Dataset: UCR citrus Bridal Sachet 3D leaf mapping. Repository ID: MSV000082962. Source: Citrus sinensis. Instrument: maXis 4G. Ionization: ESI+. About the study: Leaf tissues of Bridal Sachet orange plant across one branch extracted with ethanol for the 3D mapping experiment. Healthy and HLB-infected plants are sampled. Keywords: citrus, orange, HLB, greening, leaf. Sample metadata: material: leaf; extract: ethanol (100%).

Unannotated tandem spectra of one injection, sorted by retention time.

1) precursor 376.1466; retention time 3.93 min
130.063 10
189.011 5
274.062 5
281.798 5
289.097 5
298.122 5
326.056 6
331.083 7
362.044 5
376.147 100

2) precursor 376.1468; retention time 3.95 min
97.026 13
99.123 15
130.065 42
142.059 15
148.054 13
207.061 11
282.086 11
292.105 16
294.137 14
376.145 100

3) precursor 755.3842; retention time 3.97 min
127.039 9
137.095 26
165.089 100
166.091 23
337.238 22
345.057 10
346.059 21
351.253 10
489.319 44
490.316 18

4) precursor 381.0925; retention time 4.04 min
113.061 62
121.100 84
137.091 89
191.140 76
225.083 68
256.949 62
273.034 68
291.195 84
301.114 65
366.063 100

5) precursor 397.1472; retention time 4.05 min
95.052 10
215.104 9
219.019 10
229.110 9
239.065 10
253.131 12
283.206 11
305.111 10
311.153 15
397.148 100

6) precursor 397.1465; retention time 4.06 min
117.087 11
217.044 14
228.126 11
235.123 11
291.837 12
303.183 8
325.126 27
366.098 8
382.287 8
397.148 100

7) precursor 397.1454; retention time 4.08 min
131.084 6
167.999 6
192.095 6
203.092 7
230.052 6
305.225 7
325.125 14
383.280 7
392.177 7
397.148 100

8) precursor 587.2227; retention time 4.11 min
117.068 10
159.116 100
160.114 15
177.127 23
339.167 26
353.132 11
371.149 23
389.157 39
390.165 14
407.166 17

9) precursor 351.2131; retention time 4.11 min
85.029 8
95.084 9
101.060 12
217.055 9
224.064 7
236.022 7
290.225 7
341.116 9
349.182 7
351.211 100

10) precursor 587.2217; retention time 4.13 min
117.069 18
131.082 8
159.117 100
160.118 8
177.128 10
267.133 10
371.157 10
372.149 10
389.161 21
407.173 11

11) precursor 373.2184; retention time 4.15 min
115.075 9
127.006 11
243.085 12
259.095 10
260.120 10
284.128 16
305.096 9
306.105 10
371.241 14
373.216 100

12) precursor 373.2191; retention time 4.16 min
124.084 4
170.990 6
172.110 4
255.174 4
300.028 4
325.155 6
329.659 4
361.792 7
365.160 10
373.219 100

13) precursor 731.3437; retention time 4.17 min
124.121 15
143.086 17
160.075 18
207.061 18
367.244 15
387.146 16
571.261 14
713.268 20
729.436 18
731.351 100

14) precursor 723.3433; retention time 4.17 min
145.051 18
203.139 12
233.146 12
315.032 13
335.194 13
379.226 13
381.228 100
419.125 16
568.684 14
667.452 12

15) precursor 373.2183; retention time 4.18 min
144.043 5
251.051 5
277.029 5
294.167 5
307.069 5
328.132 5
345.137 8
365.662 6
371.234 7
373.220 100

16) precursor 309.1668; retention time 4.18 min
129.051 8
135.076 8
145.004 9
174.127 7
175.032 6
207.123 6
209.121 7
275.201 9
293.227 6
309.169 100

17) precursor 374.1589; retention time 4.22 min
184.165 16
191.069 25
211.058 69
244.097 34
284.124 40
293.127 46
325.118 39
327.261 20
365.161 17
374.157 100

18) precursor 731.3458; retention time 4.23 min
85.012 2
127.040 6
174.117 3
207.062 5
305.226 3
349.232 3
569.288 11
637.245 3
729.318 3
731.347 100

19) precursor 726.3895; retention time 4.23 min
167.113 34
207.062 62
227.122 34
244.100 40
255.152 31
260.988 33
271.150 30
288.121 43
349.235 100
374.136 38

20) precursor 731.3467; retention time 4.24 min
221.075 8
244.225 7
369.273 7
569.293 10
571.296 7
639.290 6
663.898 6
729.335 12
729.419 9
731.342 100

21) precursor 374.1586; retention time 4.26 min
156.035 18
156.063 15
211.056 42
237.095 21
244.093 64
293.132 23
325.120 100
351.160 18
372.170 14
374.157 47

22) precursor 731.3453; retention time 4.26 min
175.110 3
221.076 6
457.203 3
471.241 3
569.288 11
619.264 3
728.342 3
728.851 4
729.328 6
731.344 100

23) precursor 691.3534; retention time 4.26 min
129.070 7
179.143 7
269.173 100
270.177 19
349.232 8
413.215 13
431.233 8
511.294 13
512.295 7
575.272 7

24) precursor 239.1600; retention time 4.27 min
83.087 7
99.043 5
205.049 6
239.164 100

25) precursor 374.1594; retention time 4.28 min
156.032 17
180.064 9
244.097 39
244.998 12
253.098 10
293.129 26
316.120 11
325.124 100
333.113 16
374.155 38

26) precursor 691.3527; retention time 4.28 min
196.134 11
269.171 100
275.201 14
341.072 11
350.241 14
413.212 26
507.258 11
511.291 15
575.265 14
674.347 13

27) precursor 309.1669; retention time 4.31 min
115.072 11
121.106 12
145.104 15
149.080 11
159.024 14
236.872 10
238.071 11
271.056 15
307.078 12
309.169 100

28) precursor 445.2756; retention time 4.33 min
181.098 3
208.118 3
282.108 3
287.121 5
350.069 4
390.144 3
399.668 4
426.326 3
443.257 19
445.278 100

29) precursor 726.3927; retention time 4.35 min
269.176 85
270.180 26
349.238 58
368.251 41
419.124 33
457.324 27
476.326 35
679.395 65
723.376 98
724.375 100

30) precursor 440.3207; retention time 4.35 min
115.075 28
117.090 100
173.096 18
175.133 48
178.087 17
233.173 33
346.061 17
347.242 18
423.288 18
440.322 49

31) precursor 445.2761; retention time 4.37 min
96.019 2
123.077 2
150.069 3
191.055 3
315.054 2
317.090 3
429.204 2
443.260 3
443.359 3
445.277 100

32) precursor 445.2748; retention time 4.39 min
117.089 2
220.064 3
239.139 2
242.078 2
257.165 2
402.676 2
424.504 3
425.320 2
443.712 2
445.273 100

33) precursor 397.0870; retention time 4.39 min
145.029 9
152.077 11
177.053 8
211.901 11
221.046 11
276.024 9
305.070 9
387.950 14
395.445 12
397.087 100

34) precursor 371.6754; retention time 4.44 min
299.139 6
304.144 4
326.663 8
327.651 8
343.081 10
349.662 17
350.168 4
353.662 4
362.667 6
371.676 100

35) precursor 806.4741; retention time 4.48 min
133.088 18
227.139 15
373.146 22
432.167 20
523.379 61
541.390 23
673.588 18
767.414 27
800.835 17
806.473 100

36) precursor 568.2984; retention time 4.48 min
99.044 100
100.048 11
204.116 9
303.150 9
347.165 16
374.232 9
426.220 9
477.071 10
547.517 9
568.297 66

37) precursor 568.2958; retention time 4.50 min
99.044 100
109.033 15
227.131 14
343.141 26
347.176 30
385.145 14
433.110 17
435.990 15
549.266 13
568.290 41

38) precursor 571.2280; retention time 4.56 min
117.068 12
127.038 3
147.055 3
159.116 26
160.120 6
177.127 7
323.174 24
324.180 6
569.294 3
571.228 100

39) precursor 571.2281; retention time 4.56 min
117.069 5
127.037 2
147.055 4
159.116 24
160.119 4
177.126 5
323.174 22
324.178 4
569.292 4
571.228 100

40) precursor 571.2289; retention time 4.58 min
117.069 7
131.086 3
147.055 2
159.116 19
160.120 5
177.128 3
323.174 18
324.175 6
569.292 18
571.227 100

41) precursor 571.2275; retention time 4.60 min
99.042 4
147.055 5
159.115 12
177.126 3
323.178 23
479.257 7
494.272 3
568.220 3
569.293 58
571.229 100

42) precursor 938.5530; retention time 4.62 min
111.118 23
127.044 21
133.087 28
437.173 17
655.468 17
673.475 17
891.444 16
899.518 18
919.550 19
938.551 100

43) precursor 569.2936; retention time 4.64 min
115.047 3
159.138 3
177.126 4
323.174 8
332.105 3
392.780 3
468.837 4
471.214 3
567.274 4
569.293 100

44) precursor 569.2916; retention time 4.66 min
159.119 3
259.076 3
309.200 4
343.122 3
446.653 3
458.208 3
471.207 3
499.238 3
567.276 7
569.292 100

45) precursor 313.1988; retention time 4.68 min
89.058 6
98.975 8
122.108 5
143.091 9
176.000 6
217.084 6
257.107 5
306.143 8
311.181 7
313.198 100

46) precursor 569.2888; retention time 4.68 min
151.035 10
151.079 9
173.991 9
191.103 11
203.967 12
369.090 12
371.140 10
405.914 12
526.500 12
569.294 100

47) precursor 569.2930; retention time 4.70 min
150.064 4
159.114 5
174.972 4
221.113 5
352.224 4
416.730 5
457.199 4
471.220 4
567.282 4
569.291 100

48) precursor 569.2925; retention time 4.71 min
105.074 3
281.087 3
327.011 4
401.671 3
419.212 4
428.182 4
491.728 5
503.712 3
566.284 4
569.294 100

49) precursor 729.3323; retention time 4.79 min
197.128 9
226.027 10
367.226 10
405.218 11
409.259 11
413.124 9
449.346 10
567.272 23
667.308 10
729.331 100

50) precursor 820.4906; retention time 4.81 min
145.047 20
255.233 36
308.082 25
339.042 27
367.083 100
368.082 32
369.086 32
671.228 56
672.237 20
781.459 25

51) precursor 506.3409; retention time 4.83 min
166.064 8
167.084 5
173.084 7
287.082 6
295.964 5
371.177 5
385.233 5
463.020 9
467.041 8
506.338 100

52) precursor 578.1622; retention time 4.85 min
315.089 11
349.237 9
371.060 57
379.078 17
380.062 28
384.832 13
386.084 45
394.090 10
395.088 18
578.164 100

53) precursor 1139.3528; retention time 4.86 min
365.060 5
380.085 2
395.109 100
396.112 19
397.113 3
767.230 21
768.232 7

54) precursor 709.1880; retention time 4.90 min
259.205 4
335.048 8
339.190 3
350.071 6
351.250 10
365.096 100
366.104 21
367.079 66
368.080 7
395.110 5

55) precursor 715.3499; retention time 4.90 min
173.092 21
312.063 21
367.080 100
368.077 60
369.079 40
395.110 30
553.286 20
676.407 23
711.334 24
712.339 32

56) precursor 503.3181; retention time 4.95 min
117.088 4
138.045 3
145.028 3
175.135 5
205.122 3
225.104 4
279.155 8
500.686 3
501.308 7
503.320 100

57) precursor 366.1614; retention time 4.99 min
149.133 6
177.004 11
227.029 8
245.028 11
297.043 7
321.049 26
324.134 10
328.104 9
357.157 100
358.150 20

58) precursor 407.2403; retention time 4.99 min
87.977 8
116.069 7
124.078 9
177.086 7
220.104 9
310.950 9
349.139 8
369.018 7
405.225 37
407.241 100

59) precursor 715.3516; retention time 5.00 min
203.050 3
352.253 5
494.156 3
553.291 14
573.232 3
691.704 3
704.729 3
713.323 3
713.360 3
715.350 100

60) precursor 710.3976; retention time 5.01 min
133.099 20
147.117 14
253.145 26
259.202 39
351.221 16
351.252 100
352.257 17
365.233 16
383.245 19
527.287 15

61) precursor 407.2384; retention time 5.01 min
85.029 14
245.082 11
269.069 12
285.012 11
293.221 15
340.058 13
353.251 13
381.280 12
405.217 50
407.234 100

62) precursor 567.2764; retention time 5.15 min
195.118 9
242.140 8
246.102 10
301.094 10
364.043 10
375.020 8
428.948 10
457.651 9
495.816 10
567.274 100

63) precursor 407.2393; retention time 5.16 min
167.072 4
191.066 6
211.022 4
226.054 6
241.072 26
242.077 4
276.992 5
405.149 22
405.262 4
407.241 100

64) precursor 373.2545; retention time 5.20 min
179.020 6
237.084 6
293.133 8
316.089 8
327.058 13
342.069 8
343.081 10
357.089 6
360.081 8
373.257 100

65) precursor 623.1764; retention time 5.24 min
320.036 21
329.044 11
392.063 11
400.084 10
401.069 100
402.072 15
409.079 33
416.091 20
593.131 14
623.179 98

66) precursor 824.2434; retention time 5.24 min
395.073 21
396.075 3
401.068 4
410.095 9
411.098 2
425.119 100
426.123 17
427.125 2
623.176 5
623.676 3

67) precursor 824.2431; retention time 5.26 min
395.072 23
396.076 3
401.072 2
410.094 8
425.120 100
426.124 17
623.178 3

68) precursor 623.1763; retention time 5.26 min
189.127 21
365.890 21
392.069 28
400.079 29
401.070 88
409.083 53
410.098 25
416.085 37
593.141 23
623.168 100

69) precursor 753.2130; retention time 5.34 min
227.126 5
283.169 7
335.047 10
365.096 100
366.100 25
411.104 13
495.959 6
541.349 5
598.714 4
645.020 4

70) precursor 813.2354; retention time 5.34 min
389.118 5
395.066 7
408.237 5
410.096 12
411.101 11
412.106 7
423.040 5
425.120 100
426.122 30
427.087 5

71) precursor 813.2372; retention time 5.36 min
145.049 6
395.070 27
395.110 6
407.241 26
411.106 16
425.119 100
426.118 18
426.180 7
681.852 6
791.054 6

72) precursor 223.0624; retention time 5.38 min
75.045 21
91.056 22
159.961 25
177.048 34
198.009 17
199.996 14
223.064 100

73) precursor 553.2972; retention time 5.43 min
117.098 4
186.072 5
245.008 5
279.152 4
335.670 7
395.448 4
493.732 6
534.284 5
551.284 43
553.294 100

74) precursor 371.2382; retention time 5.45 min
83.083 7
175.130 6
245.057 6
253.207 6
255.171 8
340.083 6
342.064 7
355.052 9
369.222 10
371.238 100

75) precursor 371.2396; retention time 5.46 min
153.991 4
175.099 5
202.111 8
229.121 5
266.906 5
267.164 6
291.118 7
309.931 6
325.058 5
371.240 100

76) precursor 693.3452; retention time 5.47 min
117.090 7
187.029 7
217.119 8
315.080 8
358.103 8
391.011 9
469.207 9
494.274 8
691.194 8
693.345 100

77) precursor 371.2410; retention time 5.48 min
161.959 10
228.920 9
241.042 9
244.059 7
280.152 7
302.025 7
323.002 9
325.060 10
339.160 8
371.238 100

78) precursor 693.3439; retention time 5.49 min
117.088 8
260.090 7
267.152 9
407.340 7
465.205 10
466.235 10
469.195 21
491.291 8
557.758 8
693.349 100

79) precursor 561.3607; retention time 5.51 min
177.099 7
266.020 8
297.178 7
455.127 9
472.246 8
498.185 7
536.150 7
559.315 10
559.344 16
561.364 100

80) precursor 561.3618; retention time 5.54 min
258.284 4
268.106 4
291.088 4
297.127 3
377.058 3
422.908 4
498.188 3
511.279 3
559.356 12
561.360 100

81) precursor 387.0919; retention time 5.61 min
227.051 87
239.163 32
313.065 42
316.058 34
331.082 100
332.092 40
341.066 36
343.081 73
359.091 34
371.041 37

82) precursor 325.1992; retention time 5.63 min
115.072 2
171.113 2
278.211 4
286.003 3
323.106 3
323.146 100
325.197 57

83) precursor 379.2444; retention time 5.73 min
90.976 8
136.933 8
155.110 13
209.073 9
294.826 9
330.025 11
343.079 8
362.083 14
377.232 14
379.247 100

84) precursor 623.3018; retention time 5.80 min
204.071 2
279.157 3
323.145 100
324.147 22
325.165 4
364.946 2
477.989 3
620.452 3
621.418 48

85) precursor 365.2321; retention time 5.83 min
97.102 13
123.078 15
145.120 17
159.115 14
217.087 16
224.132 13
273.213 13
291.185 17
318.934 13
365.235 100

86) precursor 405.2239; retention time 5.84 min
135.121 10
252.095 6
265.977 6
285.083 6
348.084 8
373.093 8
376.036 7
396.197 6
403.142 9
405.223 100

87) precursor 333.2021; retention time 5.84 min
81.038 7
149.058 18
187.109 6
239.986 5
243.137 4
270.192 5
299.129 9
319.110 7
330.105 7
333.202 100

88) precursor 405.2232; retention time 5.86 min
188.093 6
205.039 6
219.050 6
223.041 6
248.080 7
259.088 7
299.988 7
368.159 7
403.133 14
405.222 100

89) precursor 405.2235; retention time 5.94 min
260.067 4
289.032 3
317.029 3
332.054 5
347.076 7
357.055 11
373.092 6
375.071 20
390.093 3
405.224 100

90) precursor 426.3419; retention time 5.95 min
99.093 17
117.086 32
159.135 23
175.132 38
225.039 17
329.066 100
330.070 95
331.071 17
409.311 48
426.346 34

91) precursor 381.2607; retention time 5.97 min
117.066 8
217.088 6
234.118 14
306.971 6
311.110 6
320.304 8
339.009 6
365.231 6
379.236 9
381.261 100

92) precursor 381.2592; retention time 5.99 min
101.042 12
131.092 8
136.080 11
142.025 12
209.121 9
245.151 12
271.153 9
312.750 9
379.238 14
381.261 100

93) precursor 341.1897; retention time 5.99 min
95.083 11
97.031 9
150.062 15
165.047 15
190.973 18
208.991 15
223.131 100
253.912 12
259.960 11
327.193 16

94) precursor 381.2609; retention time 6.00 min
101.061 10
192.000 8
203.142 7
285.062 6
299.150 6
303.166 7
348.174 6
367.273 7
379.244 13
381.260 100

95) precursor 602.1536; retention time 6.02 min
170.856 17
179.139 17
220.134 17
341.060 30
359.070 32
374.085 17
389.123 100
389.185 21
390.119 35
481.110 22

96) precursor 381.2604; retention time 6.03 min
115.069 5
151.111 6
155.101 8
193.025 6
271.152 8
289.062 6
328.038 6
340.013 6
379.252 19
381.260 100

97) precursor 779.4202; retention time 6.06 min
133.083 9
207.075 6
253.143 6
301.908 7
469.204 10
543.373 10
551.269 6
694.200 6
777.406 16
779.413 100

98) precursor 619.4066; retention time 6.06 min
89.063 10
229.159 13
255.140 10
282.897 12
449.064 11
498.145 10
556.960 10
603.404 20
617.350 15
619.401 100

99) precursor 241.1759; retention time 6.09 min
81.031 100
139.072 43
142.061 48
143.062 7
153.086 50
157.096 7
183.111 10
183.133 17
184.133 10
241.177 31

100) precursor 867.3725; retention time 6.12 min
383.122 2
437.189 4
453.167 100
453.992 2
454.170 34
455.170 15
456.169 6

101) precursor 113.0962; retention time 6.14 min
90.947 4
95.084 22
98.004 10
108.957 6
113.094 100

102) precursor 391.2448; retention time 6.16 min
246.997 4
302.932 3
312.016 3
324.225 3
331.081 14
341.061 5
356.078 6
359.082 8
389.120 33
391.246 100

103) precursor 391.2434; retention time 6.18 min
163.085 8
264.983 10
331.062 10
331.088 13
353.167 9
359.075 15
360.078 8
389.125 53
389.267 9
391.243 100

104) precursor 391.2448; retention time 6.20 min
83.084 11
287.113 11
313.026 12
313.072 19
316.063 12
320.116 12
326.978 11
359.078 22
389.121 100
391.244 93

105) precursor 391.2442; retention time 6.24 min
227.063 9
310.081 16
316.046 11
318.042 11
325.070 11
331.079 27
359.079 20
375.100 14
389.121 77
391.247 100

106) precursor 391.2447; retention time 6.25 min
328.096 3
331.083 5
341.063 3
359.075 8
360.074 6
374.102 4
374.210 3
389.125 39
389.241 4
391.247 100

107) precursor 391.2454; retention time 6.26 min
167.033 2
171.143 2
197.050 2
253.093 3
320.920 2
331.078 3
349.196 2
359.088 3
389.124 22
391.244 100

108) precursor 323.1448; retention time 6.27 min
123.112 10
130.037 15
133.099 9
147.054 70
215.057 9
219.148 11
245.074 8
253.060 10
287.228 10
323.142 100

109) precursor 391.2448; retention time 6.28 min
250.970 4
331.082 7
345.131 4
356.103 7
359.077 8
360.079 8
373.091 5
374.100 5
389.119 38
391.245 100

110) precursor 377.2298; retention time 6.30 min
143.021 5
213.138 5
248.044 5
290.009 9
328.849 6
333.197 5
349.685 5
375.105 12
375.216 21
377.230 100

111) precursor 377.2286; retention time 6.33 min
99.984 8
171.122 8
215.077 8
275.211 8
300.989 6
330.049 9
337.676 7
340.113 6
375.183 11
377.230 100

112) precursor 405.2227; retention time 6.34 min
95.085 8
161.051 7
174.064 16
254.097 7
262.068 8
284.181 8
329.187 9
359.100 12
387.215 13
405.221 100

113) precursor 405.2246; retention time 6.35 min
113.966 6
150.092 5
286.166 6
293.112 6
325.921 5
375.106 6
387.212 14
390.777 6
403.127 14
405.222 100

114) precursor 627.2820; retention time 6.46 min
89.056 9
316.201 17
331.181 10
461.315 10
564.077 10
567.259 29
584.087 16
625.378 29
625.411 14
627.277 100

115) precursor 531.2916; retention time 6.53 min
109.100 9
133.084 9
247.132 25
299.116 9
352.118 11
363.150 9
402.034 9
469.885 8
507.485 8
531.289 100

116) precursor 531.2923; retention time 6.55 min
79.057 8
149.081 7
247.130 11
348.181 8
420.821 7
507.500 8
515.344 8
516.358 8
529.273 10
531.292 100

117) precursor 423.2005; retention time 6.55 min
90.979 15
126.967 11
149.087 10
318.905 11
349.220 11
366.014 12
393.011 13
404.047 13
406.265 19
423.198 100

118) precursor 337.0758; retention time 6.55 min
97.992 6
123.112 6
149.010 9
186.035 8
221.060 6
256.025 8
273.185 9
301.692 6
302.056 8
337.071 100
